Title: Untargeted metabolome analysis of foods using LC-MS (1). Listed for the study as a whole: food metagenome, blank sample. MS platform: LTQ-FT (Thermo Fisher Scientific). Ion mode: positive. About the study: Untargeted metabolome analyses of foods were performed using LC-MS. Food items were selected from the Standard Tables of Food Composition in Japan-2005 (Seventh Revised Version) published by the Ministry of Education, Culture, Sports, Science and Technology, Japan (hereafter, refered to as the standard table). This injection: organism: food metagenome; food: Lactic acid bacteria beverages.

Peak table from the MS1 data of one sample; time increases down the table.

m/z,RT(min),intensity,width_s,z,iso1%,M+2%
623.185,14.18,2.1e4,48,-,-,-
739.151,14.18,1.7e4,35,-,-,-
437.202,14.18,1.6e4,25,-,-,-
884.258,14.18,1.5e4,37,-,-,-
483.720,14.18,1.5e4,95,-,-,-
368.271,14.18,1.5e4,32,-,-,-
289.091,14.21,5.6e4,22,-,-,-
394.577,14.21,2.9e4,32,-,-,-
385.091,14.21,2.7e4,7,-,-,-
724.198,14.21,2.5e4,30,-,-,-
1054.313,14.21,2.1e4,38,1,89,-
502.188,14.21,2.0e4,11,-,-,-
704.211,14.24,4.6e4,37,-,-,-
712.700,14.24,4.4e4,24,-,-,-
460.114,14.24,4.0e4,19,2,42,-
394.571,14.24,3.3e4,14,-,-,-
802.444,14.24,2.9e4,12,-,-,-
298.062,14.24,2.0e4,50,-,-,-
550.146,14.24,1.9e4,14,-,-,-
1044.381,14.24,1.7e4,51,-,-,-
290.075,14.24,1.5e4,22,-,-,-
883.254,14.27,3.8e4,45,2,61,-
308.171,14.27,2.3e4,9,-,-,-
482.752,14.27,2.2e4,20,-,-,-
362.097,14.27,1.6e4,12,-,-,-
414.045,14.30,4.8e4,49,-,-,-
552.407,14.30,4.2e4,24,-,-,-
345.058,14.30,3.2e4,14,-,-,-
424.934,14.30,3.1e4,12,-,-,-
379.088,14.30,2.8e4,35,-,-,-
394.581,14.30,2.5e4,12,-,-,-
385.170,14.30,2.0e4,22,-,-,-
576.097,14.33,6.9e4,44,-,-,-
541.140,14.33,4.8e4,45,2,65,-
789.144,14.33,4.5e4,20,-,-,-
365.105,14.33,3.8e4,11,-,-,-
704.713,14.33,2.7e4,88,-,-,-
460.342,14.33,2.4e4,16,-,-,-
502.190,14.33,2.2e4,11,-,-,-
631.171,14.33,2.1e4,20,-,-,-
1054.815,14.33,1.7e4,45,-,-,-
324.128,14.33,1.6e4,18,-,-,-
1046.327,14.33,1.6e4,33,-,-,-
572.783,14.33,1.5e4,22,-,-,-
837.131,14.33,1.5e4,27,-,-,-
613.798,14.36,5.2e4,20,-,-,-
690.517,14.36,5.2e4,15,-,-,-
371.102,14.36,3.0e4,28,-,-,-
370.082,14.36,2.4e4,19,-,-,-
308.171,14.36,2.1e4,13,-,-,-
198.097,14.36,1.8e4,27,-,-,-
768.125,14.36,1.7e4,23,-,-,-
709.196,14.36,1.6e4,69,-,-,-
308.105,14.36,1.6e4,16,-,-,-
932.243,14.36,1.5e4,20,-,-,-
712.198,14.38,6.1e4,30,-,-,-
552.398,14.38,4.1e4,16,-,-,-
295.102,14.38,3.7e4,27,-,-,-
424.929,14.38,3.3e4,8,-,-,-
708.222,14.38,1.6e4,16,-,-,-
204.086,14.41,6.6e4,20,-,-,-
690.499,14.41,6.3e4,19,-,-,-
279.107,14.41,4.2e4,11,-,-,-
426.009,14.41,2.4e4,20,-,-,-
325.107,14.41,2.2e4,23,-,-,-
360.145,14.41,1.8e4,20,-,-,-
577.100,14.41,1.6e4,27,-,-,-
368.276,14.41,1.5e4,12,-,-,-
783.213,14.44,3.4e4,45,-,-,-
802.444,14.44,3.2e4,42,1,41,-
382.082,14.44,2.3e4,10,-,-,-
163.059,14.46,4.0e4,37,-,-,-
460.114,14.46,3.0e4,11,-,-,-
237.097,14.46,2.4e4,26,-,-,-
613.752,14.46,2.2e4,11,-,-,-
290.076,14.46,2.1e4,14,-,-,-
424.912,14.46,2.0e4,10,-,-,-
690.467,14.46,2.0e4,6,-,-,-
205.071,14.46,1.7e4,32,-,-,-
552.380,14.46,1.7e4,22,-,-,-
613.762,14.49,5.2e4,22,-,-,-
361.153,14.49,4.1e4,57,-,-,-
394.564,14.49,2.6e4,6,-,-,-
667.228,14.49,2.3e4,76,-,-,-
145.049,14.49,1.8e4,5,-,-,-
713.200,14.49,1.8e4,46,-,-,-
864.318,14.49,1.7e4,53,-,-,-
217.070,14.49,1.7e4,10,-,-,-
567.150,14.49,1.6e4,50,-,-,-
613.771,14.51,5.8e4,34,-,-,-
690.484,14.51,5.4e4,10,-,-,-
789.131,14.51,3.9e4,8,-,-,-
365.105,14.51,3.8e4,8,-,-,-
452.128,14.51,2.9e4,11,-,-,-
920.635,14.51,2.2e4,12,-,-,-
1104.756,14.51,2.2e4,12,-,-,-
424.922,14.51,2.1e4,17,-,-,-
426.008,14.51,1.5e4,41,-,-,-
522.202,14.54,4.0e4,86,-,-,-
243.086,14.54,2.1e4,41,-,-,-
281.070,14.54,1.4e4,61,-,-,-
712.197,14.57,4.8e4,7,-,-,-
789.124,14.57,4.5e4,28,-,-,-
1380.922,14.57,2.9e4,13,-,-,-
265.092,14.57,2.3e4,42,-,-,-
371.102,14.57,1.8e4,22,-,-,-
298.061,14.57,1.6e4,26,-,-,-
308.171,14.57,1.4e4,20,-,-,-
703.268,14.60,3.5e4,69,-,-,-
552.390,14.60,3.5e4,16,-,-,-
424.917,14.60,3.1e4,22,-,-,-
460.327,14.60,2.0e4,25,-,-,-
502.172,14.60,1.9e4,15,-,-,-
279.107,14.63,4.2e4,17,-,-,-
875.771,14.63,1.9e4,31,-,-,-
708.223,14.63,1.7e4,42,-,-,-
441.100,14.63,1.6e4,43,-,-,-
365.105,14.66,3.7e4,30,-,-,-
385.092,14.66,3.3e4,44,-,-,-
382.082,14.66,2.1e4,28,-,-,-
312.165,14.69,4.0e4,12,-,-,-
145.049,14.69,2.5e4,17,-,-,-
452.128,14.69,1.8e4,11,-,-,-
631.171,14.69,1.6e4,30,-,-,-
307.102,14.71,7.1e4,14,-,-,-
424.931,14.71,3.2e4,29,-,-,-
613.776,14.75,5.5e4,12,-,-,-
552.401,14.75,3.8e4,9,-,-,-
460.341,14.75,2.5e4,21,-,-,-
502.183,14.75,2.3e4,16,-,-,-
379.088,14.75,2.1e4,17,-,-,-
438.196,14.75,1.9e4,22,-,-,-
636.270,14.75,1.8e4,23,-,-,-
258.110,14.75,1.5e4,19,-,-,-
712.197,14.78,4.4e4,30,-,-,-
460.114,14.78,3.2e4,15,-,-,-
690.509,14.80,5.7e4,30,-,-,-
613.787,14.80,5.2e4,30,-,-,-
783.213,14.80,3.5e4,32,-,-,-
312.165,14.83,5.7e4,12,-,-,-
385.170,14.83,1.9e4,26,-,-,-
204.086,14.86,7.1e4,17,-,-,-
547.144,14.86,2.6e4,57,-,-,-
991.331,14.86,2.4e4,65,-,-,-
460.350,14.86,1.6e4,15,-,-,-
690.519,14.88,5.3e4,9,-,-,-
295.102,14.88,3.0e4,22,-,-,-
217.071,14.88,2.0e4,24,-,-,-
552.415,14.91,3.7e4,34,-,-,-
1380.969,14.91,2.8e4,36,-,-,-
424.938,14.91,2.5e4,20,-,-,-
379.088,14.91,2.2e4,38,-,-,-
385.170,14.91,2.2e4,47,-,-,-
920.673,14.91,2.1e4,13,-,-,-
325.107,14.91,2.0e4,19,-,-,-
290.075,14.91,1.5e4,29,-,-,-
474.208,14.91,1.5e4,21,-,-,-
223.117,14.94,1.5e4,93,-,-,-
613.753,14.97,3.5e4,13,-,-,-
690.472,14.97,3.2e4,13,-,-,-
261.097,14.97,2.3e4,48,-,-,-
875.267,14.97,2.2e4,53,1,52,-
713.201,14.97,1.5e4,30,-,-,-
690.491,15.00,5.3e4,13,-,-,-
613.774,15.00,4.9e4,13,-,-,-
704.211,15.00,3.9e4,55,-,-,-
424.923,15.00,2.6e4,11,-,-,-
424.915,15.00,2.1e4,17,-,-,-
460.335,15.00,2.1e4,8,-,-,-
533.656,15.00,1.9e4,34,-,-,-
198.097,15.00,1.6e4,49,-,-,-
360.145,15.00,1.5e4,25,-,-,-
327.117,15.00,1.5e4,25,-,-,-
783.214,15.04,3.4e4,54,-,-,-
371.101,15.04,2.7e4,28,-,-,-
727.206,15.04,1.7e4,100,-,-,-
487.165,15.07,5.2e4,76,-,-,-
385.092,15.07,3.6e4,34,-,-,-
1380.919,15.07,2.7e4,10,-,-,-
414.045,15.07,2.4e4,12,-,-,-
145.049,15.07,2.1e4,34,-,-,-
920.638,15.07,2.0e4,11,-,-,-
394.561,15.07,2.0e4,15,-,-,-
690.480,15.10,5.1e4,14,-,-,-
613.761,15.10,4.9e4,11,-,-,-
279.107,15.10,3.5e4,34,-,-,-
552.389,15.10,3.0e4,14,-,-,-
163.060,15.13,4.4e4,26,-,-,-
145.049,15.13,1.8e4,23,-,-,-
382.082,15.13,1.7e4,23,-,-,-
271.081,15.13,1.7e4,41,-,-,-
289.091,15.16,5.3e4,50,-,-,-
505.175,15.16,2.0e4,36,-,-,-
469.154,15.16,1.9e4,45,-,-,-
325.107,15.16,1.9e4,15,-,-,-
708.224,15.16,1.8e4,26,-,-,-
542.158,15.16,1.5e4,31,-,-,-
307.102,15.19,6.9e4,36,-,-,-
295.102,15.19,2.7e4,16,-,-,-
547.144,15.19,2.2e4,80,-,-,-
